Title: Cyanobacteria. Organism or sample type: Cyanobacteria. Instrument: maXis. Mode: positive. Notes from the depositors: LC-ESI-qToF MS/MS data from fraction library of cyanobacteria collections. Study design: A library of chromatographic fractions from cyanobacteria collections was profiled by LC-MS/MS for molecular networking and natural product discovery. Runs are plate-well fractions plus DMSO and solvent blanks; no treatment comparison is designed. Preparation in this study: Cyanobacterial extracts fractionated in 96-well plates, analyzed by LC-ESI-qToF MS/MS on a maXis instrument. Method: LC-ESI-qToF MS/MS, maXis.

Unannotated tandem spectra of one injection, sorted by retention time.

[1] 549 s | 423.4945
strong (>30%): 95.0813 123.0797 142.9374 216.9222 220.9346 226.9527 227.9718 288.9286 349.7180 361.2639 421.2824
medium (5-30%): 109.0654 202.1644 204.1437 269.2281 275.1528 305.2010 331.2174 361.7746 421.1785 421.2452 421.4057

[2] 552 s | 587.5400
strong (>30%): 220.0778 307.2238 366.2403
medium (5-30%): 135.0609 178.0316 188.1022 193.1030 221.0833 221.9177 228.9043 229.1362 244.0748 265.9738 298.1863 305.1979 336.2281 337.2277 352.2179 356.1022 367.2461 368.2502 398.2231 399.2101 400.2209 431.1938 446.8270 455.3457 585.3176

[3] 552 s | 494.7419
strong (>30%): 135.0748 172.1714 177.1276 195.0975 210.0678 226.9495 234.1262 270.3127 271.3179 273.1239 273.9597 283.2177 289.1143 296.2176 307.2277 327.1882 352.7948 364.2277 397.3325 418.2347 427.2422 433.3047 448.3213 458.2245 460.3353 463.2938 476.3239 480.3288

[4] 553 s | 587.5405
strong (>30%): 220.0762 366.2403
medium (5-30%): 148.0740 164.1278 174.0889 188.1048 193.1086 210.0927 219.0685 222.0673 243.0750 244.0808 246.1120 253.0629 268.1668 307.2226 318.1122 336.2332 344.2557 352.2268 353.2300 367.2408 381.3205 398.2118 399.2143 400.2292 431.1853 450.2148

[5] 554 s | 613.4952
strong (>30%): 172.1158
medium (5-30%): 97.0118 116.0520 157.0984 173.1178 180.0977 209.0713 214.0341 226.9569 236.0576 268.0253 269.0252 286.0323 299.1010 328.2049 340.1077 345.2274 346.2336 365.1282 406.9478 410.1730 440.1360 472.1205 473.1044 487.7746 545.1385 565.3465 611.3788

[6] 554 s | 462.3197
strong (>30%): 129.9857 137.0684 149.0595 149.0988 159.1123 167.1364 177.0922 183.9981 212.2449 229.0278 231.2099 243.0907 243.9569 245.1516 257.0608 259.0607 270.3134 278.0153 293.9619 308.8514 389.2049 399.3577 403.3854 427.3531 445.3647 446.1641 459.3070 460.2483

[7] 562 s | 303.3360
strong (>30%): 123.1147 189.1608 207.1730 253.2151 301.1236
medium (5-30%): 105.0700 112.0846 116.9773 125.0902 129.9882 135.0797 135.1190 137.0990 149.1327 163.1127 200.0209 208.1799 224.1110 229.1517 243.8611 259.2073 265.1800 275.7283 276.1249 285.1704 285.2421 287.1933 301.1578

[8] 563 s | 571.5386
strong (>30%): 174.0855 226.9524 253.1126 292.1608 569.3065
medium (5-30%): 172.1181 184.8902 191.1097 201.1113 207.1087 247.1249 248.1205 253.0114 272.0537 274.0822 289.1386 293.2296 304.1117 307.2249 308.1008 359.1997 369.8851 371.2256 391.1275 398.2170 450.2833 537.9955 569.3824

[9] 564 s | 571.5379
strong (>30%): 174.0877 220.0747 270.9883 366.2388 398.2190 569.3127
medium (5-30%): 120.9506 139.1356 160.9677 188.0663 203.1395 225.1309 227.1984 230.1877 246.9030 256.2593 282.3119 287.3114 292.2119 307.2192 312.2497 336.9279 344.2599 367.2650 369.9082 450.2878 480.8099 542.8985

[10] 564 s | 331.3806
strong (>30%): 111.0801 117.0690 121.1004 129.0746 131.0834 135.0894 137.1363 143.0849 147.1169 149.0946 149.1425 161.1330 163.1137 173.1322 175.1467 188.1481 197.1360 201.1651 209.1524 215.1462 221.1543 222.1644 229.1566 243.2084 257.2444 285.2190 286.2210
medium (5-30%): 109.0970

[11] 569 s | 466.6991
strong (>30%): 133.9790 173.0894 181.1195 226.0453 226.9496 232.0462 242.2889 243.2836 265.9550 268.3061 283.1783 314.9626 352.1869 353.0798 362.9274 371.8086 386.2398 392.8529 397.2661 399.2196 421.5054 427.1817 428.2927 446.9460 449.2455 463.2833 463.7849 464.3065

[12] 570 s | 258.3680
strong (>30%): 121.0994 124.0355 124.8945 175.1082 187.0554 187.1424 214.2181 238.2547 239.1553 256.2636 256.2879

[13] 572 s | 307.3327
strong (>30%): 305.1559
medium (5-30%): 162.2039 184.8789 201.1616 225.9131 238.9044 259.2003 305.2389
weak (<5%): 155.1048 158.9592 177.1117 199.9923 214.0283 249.1835 258.8673 290.8965

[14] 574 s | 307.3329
strong (>30%): 305.1549
medium (5-30%): 115.9488 129.9975 149.0331 152.9987 163.0974 178.1223 180.8491 253.2424 264.1669 267.2153 288.1516 288.2563 290.1544 305.2586 305.2913
weak (<5%): 165.0879 165.1237

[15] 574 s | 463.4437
strong (>30%): 120.8674 177.0538 191.1427 199.1214 211.0932 214.2558 218.7641 228.9861 242.2795 243.0756 246.7684 271.3158 307.8598 310.2032 324.2635 327.0712 327.9209 328.1371 393.2154 393.9142 399.2432 437.3488 442.1468 447.3049 452.2655 460.3788 461.2927

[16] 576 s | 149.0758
strong (>30%): 105.9555 123.9627 135.1029
medium (5-30%): 105.0598 120.0814 121.0876 133.9598 134.0962 136.1071 136.1310 146.9806

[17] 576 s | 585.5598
strong (>30%): 116.0545 202.1762 307.2280 380.2565 381.2660 412.2234
medium (5-30%): 105.0699 143.1702 156.1375 172.0124 177.0060 192.1037 203.1448 221.0762 226.9520 243.9478 256.1824 305.1635 329.1178 359.2747 397.2061 456.3700 485.7910 515.2408 520.3158 551.8248 582.3137 583.2967

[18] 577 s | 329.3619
strong (>30%): 117.0719 173.1337 221.1481 280.0695 286.3062 296.1597 324.3097

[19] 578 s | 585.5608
strong (>30%): 158.9642 217.1598 282.1773 296.1903 314.8875 366.2618 368.8708 372.8901 377.7390 380.2558 382.2572 412.2239 414.2324 430.9926 469.9379 491.9180 582.3768 583.3440
medium (5-30%): 160.9621 222.0807 226.9519 239.1331 283.1674 430.9265 432.9113 457.3092 545.2405 566.3892

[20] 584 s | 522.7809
strong (>30%): 133.0821 226.9490 252.8716 265.8960 270.3232 271.3120 277.8959 320.8575 333.1906 339.1951 367.0010 409.1783 437.8225 455.2397 455.2771 455.8597 485.7598 485.7905 490.8068 506.4984 519.3854 519.8344 520.3153 520.5800 520.8010 521.2092 521.2572

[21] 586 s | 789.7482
strong (>30%): 135.0033 158.9637 178.1327 207.0225 209.1463 220.0783 241.1529 333.1400 350.3033 362.9329 366.2394 375.2764 380.2455 414.2495 430.9171 431.1718 447.2241 509.7907 520.8968 557.1803 632.3859 655.8954 657.3978 721.4715 726.7979 727.4699 733.4210 769.5129

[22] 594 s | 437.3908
strong (>30%): 106.9484 161.0862 184.8846 185.8869 211.1683 226.9448 231.1709 265.1766 265.9645 277.2101 301.2178 304.2364 306.8969 307.2193 320.8722 321.9637 329.2407 382.0868 385.4582 397.2657 401.3766 406.2182 419.3428 433.1605 434.7188 434.8723 435.2800 435.3413

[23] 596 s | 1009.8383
strong (>30%): 536.1981 538.2034
medium (5-30%): 140.1463 158.9624 200.9530 265.9596 291.2158 301.1831 339.0818 348.9825 362.9285 401.9346 421.7498 430.9146 446.8190 465.2211 469.8091 469.9212 478.2733 534.8705 537.2042 539.2104 539.2599 540.2057 556.8093 735.0435 743.8676 872.8403

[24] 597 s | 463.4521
strong (>30%): 125.0589 133.0844 151.0312 158.9653 174.1298 203.1702 216.1263 243.1187 255.1357 270.3102 273.1306 326.0567 328.9010 331.2035 403.1519 419.2324 461.1529 461.3347 461.9118

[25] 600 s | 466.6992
strong (>30%): 97.9334 144.0767 155.1376 158.9649 210.1148 214.2528 226.9509 235.1390 240.2677 242.2849 244.2935 265.9726 265.9976 270.3210 294.9463 304.1157 331.9147 338.0944 341.2184 399.0452 399.1860 413.8010 432.2676 443.2319 463.2805 464.0668 464.2968 464.3369

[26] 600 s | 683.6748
strong (>30%): 90.9811 134.0644 157.0118 158.9649 163.1460 192.9407 226.9515 252.8757 260.9789 264.2805 265.9651 294.9361 295.1787 351.1464 352.2508 362.9330 386.2291 397.2072 416.8745 463.3128 478.9756 498.8902 533.3548 597.3343 613.2128 641.5415 663.4772 681.4079

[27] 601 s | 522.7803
strong (>30%): 131.1543 158.9568 165.0902 180.0630 184.8859 269.2939 319.1191 320.8623 388.2245 388.8637 420.2597 455.2570 456.3104 456.8345 482.5075 503.1281 503.3602 517.5419 519.3833 519.5217 520.5312 520.5741 521.2637

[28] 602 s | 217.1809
strong (>30%): 107.0882 215.0862 215.1255
medium (5-30%): 128.9964

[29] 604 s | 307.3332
strong (>30%): 305.1569 305.2445
medium (5-30%): 151.0923 197.1496 214.9871 238.0731 239.1579 249.7430 259.8383 260.8881 268.9838 286.3539 290.9034 291.3210
weak (<5%): 129.9880 222.8525 240.8964 253.1882 284.0020 287.0141 305.1135 305.3035

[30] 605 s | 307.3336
strong (>30%): 305.1572
medium (5-30%): 161.0477 255.1414 305.2451
weak (<5%): 106.9500 154.0853 158.9576 174.9415 183.1189 205.0941 236.1118 265.1367 288.8934 303.0150 304.3012 305.0027 305.0952

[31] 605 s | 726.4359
strong (>30%): 467.1084 468.1122
medium (5-30%): 158.9664 216.9308 218.1079 219.0988 226.9501 251.1591 252.8710 307.2220 391.1494 401.9294 420.8909 429.2094 435.1351 446.1871 464.4198 469.0998 469.1696 471.1006 498.9050 508.3661 524.8441 537.9193 593.8444 643.2723 685.4373 724.4826

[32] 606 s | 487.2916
strong (>30%): 172.1148
medium (5-30%): 116.0528 173.1174 174.1124 439.1298 440.1459 441.1277
weak (<5%): 115.0332 117.0542 118.0479 133.1575 135.0005 144.0758 155.0946 156.1395 175.1047 179.1080 218.1057 219.1061 220.1130 226.9454 269.9661 281.0016 351.1852 442.1280 453.7965 485.1119 485.2845

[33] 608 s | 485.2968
strong (>30%): 172.1152
medium (5-30%): 116.0525 117.0584 173.1180 174.1153 218.1015 439.1339 440.1294 441.1295 485.2928
weak (<5%): 118.0458 125.0962 129.9807 133.0816 148.1083 187.0569 216.9188 242.9843 261.1087 276.1530 284.9975 417.3061 442.1426 443.1311 444.2721 482.2592 482.2957 483.3624

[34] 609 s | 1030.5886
strong (>30%): 172.1147 218.1044 606.0275 608.0240
medium (5-30%): 116.0537 173.1173 207.1333 219.1096 220.1077 226.9476 413.2638 430.9116 439.1415 485.1224 486.1229 487.1203 492.9185 559.3731 566.8894 606.0949 607.0293 609.0275 610.0203 611.0250 612.0230 754.1521 763.4504 828.3217

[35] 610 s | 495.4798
strong (>30%): 226.9476 271.3335 362.9234 413.2601 492.5455 493.2713 493.5511 493.7663
medium (5-30%): 125.1427 158.9616 189.7767 219.1777 229.9700 233.9577 237.1333 242.2836 286.9653 289.1399 294.9343 319.1546 355.2450 380.8564 414.2783 424.3827 450.7952 454.7833 492.5866 493.2247

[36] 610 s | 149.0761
strong (>30%): 120.0787 123.9608 133.9624 135.1015
medium (5-30%): 49.0201 53.0039 103.0539 105.9526 115.0521 116.9743 121.0289 121.0879 121.1116 134.0951 136.1094 146.9825

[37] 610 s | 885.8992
strong (>30%): 413.2659 495.3004 496.3018
medium (5-30%): 226.9514 414.2698 494.5661 495.5683 497.3050
weak (<5%): 301.1390 415.2741

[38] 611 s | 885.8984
strong (>30%): 413.2640 495.2992 496.3005
medium (5-30%): 226.9475 414.2665 415.2743 494.5632 495.5665 496.5636 497.3022
weak (<5%): 301.1385 301.2157 303.1421 430.9139 492.5547 499.2830 536.3273

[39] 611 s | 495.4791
strong (>30%): 226.9502 413.2650
medium (5-30%): 108.0756 109.1002 115.0392 158.9608 170.9691 194.9087 218.1069 222.9432 238.9442 242.2834 270.3143 288.9266 294.9381 305.1649 353.1217 360.9221 362.9307 392.7590 414.2618 438.2530 447.2410 451.7924 463.2698 475.3218 492.2464 492.3029

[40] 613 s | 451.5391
strong (>30%): 413.2647
medium (5-30%): 301.1416 414.2664 431.2948
weak (<5%): 171.0056 171.0654 182.8923 189.0155 226.9508 239.1258 244.9137 247.8868 248.2754 363.7020 381.2917 415.1501 448.1749 449.2545

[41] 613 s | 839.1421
strong (>30%): 226.9503 413.2666 451.3742 452.3787
medium (5-30%): 158.9604 166.1288 218.1026 244.0178 279.1861 294.9359 301.1389 357.8973 362.9289 414.2730 430.9078 446.8962 447.9652 452.2918 452.4780 566.8892 656.2991 702.8448 702.8895 703.8778 771.4838 836.4829 837.4326 837.5850

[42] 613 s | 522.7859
strong (>30%): 156.9704 166.0878 184.8889 226.9448 227.1996 252.8874 253.8805 282.3130 283.1828 306.2191 320.8795 330.8614 331.1256 353.1593 413.2644 439.1492 441.2279 447.9484 451.9238 452.3765 453.3799 456.8433 477.3224 480.5400 519.4325 520.4442 520.5372 520.5711

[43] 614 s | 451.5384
strong (>30%): 413.2653
medium (5-30%): 141.1365 173.0856 189.0211 216.9186 226.9500 244.0894 273.8992 302.9104 309.1648 313.2748 313.8244 318.8563 347.1989 366.1727 381.2993 385.2489 393.2130 404.9055 411.0742 414.2715 415.2801 419.2589 419.7315 431.4494 449.1074 449.1496 449.2971

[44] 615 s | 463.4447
strong (>30%): 119.0124 137.1283 156.1789 201.0817 214.2486 226.9501 242.0612 242.2867 294.9370 309.2033 329.1593 337.1301 350.0668 357.1602 359.1973 377.1924 391.1541 393.2051 394.1842 394.7927 395.0339 399.1770 450.7491 460.2861 461.3275

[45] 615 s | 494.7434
strong (>30%): 158.9632 213.0500 226.9504 242.2820 261.2526 272.8723 283.2661 323.2296 362.9202 425.1283 427.2065 488.7516 492.5436
medium (5-30%): 168.9949 223.1242 288.9229 294.9330 301.1394 329.2704 413.2625 430.9155 455.3075 457.1914 460.2680 491.2840 492.2965 493.2042

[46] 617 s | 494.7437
strong (>30%): 195.1335 226.9514 270.3055 492.3589 492.5495
medium (5-30%): 90.9782 118.9708 142.1568 151.1254 158.9661 220.9393 247.7924 268.2970 270.2755 294.9261 336.7933 362.9467 392.1910 411.8319 420.4401 424.9108 451.2466 463.2650 464.7864 472.1284 491.3099 492.2590 492.2997

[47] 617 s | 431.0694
strong (>30%): 226.9495
medium (5-30%): 110.8548 158.9619 177.1131 184.8804 299.7909 311.2947 382.1848 428.2351 428.2852 429.1677 429.2509 429.3188

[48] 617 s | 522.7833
strong (>30%): 121.0633 173.0773 184.8871 217.1144 225.0332 226.9474 232.9784 243.0455 250.9090 252.8888 253.8706 267.1641 270.3148 318.9337 320.8553 340.3480 388.8532 438.7024 480.2383 480.5038 481.5191 520.3292 520.5762
medium (5-30%): 182.8835 521.1790

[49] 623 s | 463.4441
strong (>30%): 95.0441 127.1517 149.0297 225.8881 226.9473 270.3023 307.2228 325.0643 327.9295 359.1331 376.8756 381.3188 385.2489 393.1993 394.2474 452.7831 460.2861 461.1616 461.2411 461.2823 461.3538

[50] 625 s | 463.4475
strong (>30%): 127.1474 135.1137 180.1344 189.0815 226.9509 232.1267 258.9241 259.0810 326.8798 373.7232 381.9955 390.7162 393.0952 393.2059 397.2440 416.1730 417.2737 442.2616 444.2345 452.2800 461.1751 461.2732 461.7904

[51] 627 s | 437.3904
strong (>30%): 129.9917 149.0189 150.0228 159.1573 163.0410 171.0063 231.0191 235.8400 252.8799 262.1070 320.8611 353.9576 371.1600 389.8563 399.3254 434.2931 435.2203 435.2903 435.3406
medium (5-30%): 184.8879 207.1195 375.2718
